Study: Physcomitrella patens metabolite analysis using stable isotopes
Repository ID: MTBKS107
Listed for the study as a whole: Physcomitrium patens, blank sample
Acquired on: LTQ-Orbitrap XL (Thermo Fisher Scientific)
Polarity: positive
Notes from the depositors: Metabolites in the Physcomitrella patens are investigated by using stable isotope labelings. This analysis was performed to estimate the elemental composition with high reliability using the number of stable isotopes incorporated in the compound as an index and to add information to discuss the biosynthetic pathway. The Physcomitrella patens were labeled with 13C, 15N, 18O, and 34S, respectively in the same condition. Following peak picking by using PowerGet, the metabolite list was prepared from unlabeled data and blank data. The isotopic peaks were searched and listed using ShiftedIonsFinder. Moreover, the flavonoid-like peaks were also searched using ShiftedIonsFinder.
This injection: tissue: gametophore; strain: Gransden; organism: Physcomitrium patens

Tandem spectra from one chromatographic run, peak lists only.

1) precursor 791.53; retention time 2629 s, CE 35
above 50% of base peak: 775.42,774.38
below 15%: 761.30,760.38,652.28,651.25,650.50,592.31,591.16,536.44,535.31,498.27,480.33,478.39

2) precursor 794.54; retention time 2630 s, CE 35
above 50% of base peak: 776.40
15-50%: 775.40
below 15%: 653.56,652.48,555.68,538.46,537.41,536.35,535.42,499.45,498.30,497.30,480.38

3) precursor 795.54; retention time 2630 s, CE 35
above 50% of base peak: 777.48
15-50%: 776.63
below 15%: 775.68,763.42,632.98,593.94,498.35,481.47

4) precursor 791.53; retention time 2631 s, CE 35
above 50% of base peak: 774.45
15-50%: 773.48
below 15%: 760.34,691.35,652.44,651.60,650.48,591.03,536.33,534.47,497.45,479.49,478.43

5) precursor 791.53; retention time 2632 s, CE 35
above 50% of base peak: 775.48
15-50%: 774.38
below 15%: 760.62,651.41,537.42,536.35,497.46,479.27

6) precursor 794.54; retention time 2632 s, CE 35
above 50% of base peak: 776.45,775.50
below 15%: 653.32,652.46,592.43,555.15,536.61,535.52,534.90,498.45,496.31,480.51

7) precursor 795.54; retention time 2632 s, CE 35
above 50% of base peak: 777.51,776.44
below 15%: 762.15,654.53,633.39,594.56,593.19,554.18,537.34,536.49,499.30,498.21,480.49,479.67

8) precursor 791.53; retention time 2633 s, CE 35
above 50% of base peak: 774.48,773.43
below 15%: 760.30,759.34,691.48,651.47,650.34,591.48,590.25,535.38,497.63,496.42,479.57,478.43

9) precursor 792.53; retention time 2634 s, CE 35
above 50% of base peak: 776.53
15-50%: 775.47
below 15%: 652.67,632.44,537.89,536.70,499.51,498.18,481.52,480.57

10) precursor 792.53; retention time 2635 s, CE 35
above 50% of base peak: 775.53
15-50%: 774.50
below 15%: 652.51,591.52,553.44,536.70,535.52,498.52,497.48,480.54

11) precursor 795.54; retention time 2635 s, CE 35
above 50% of base peak: 777.58,776.60
below 15%: 775.86,654.48,633.53,538.48,537.44,536.64,499.43,498.36,481.30

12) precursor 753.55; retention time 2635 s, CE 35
above 50% of base peak: 735.46,734.79,675.35
15-50%: 721.25,717.19,699.54,612.59,591.12,497.42,405.21
below 15%: 655.22,611.89,589.91,335.22
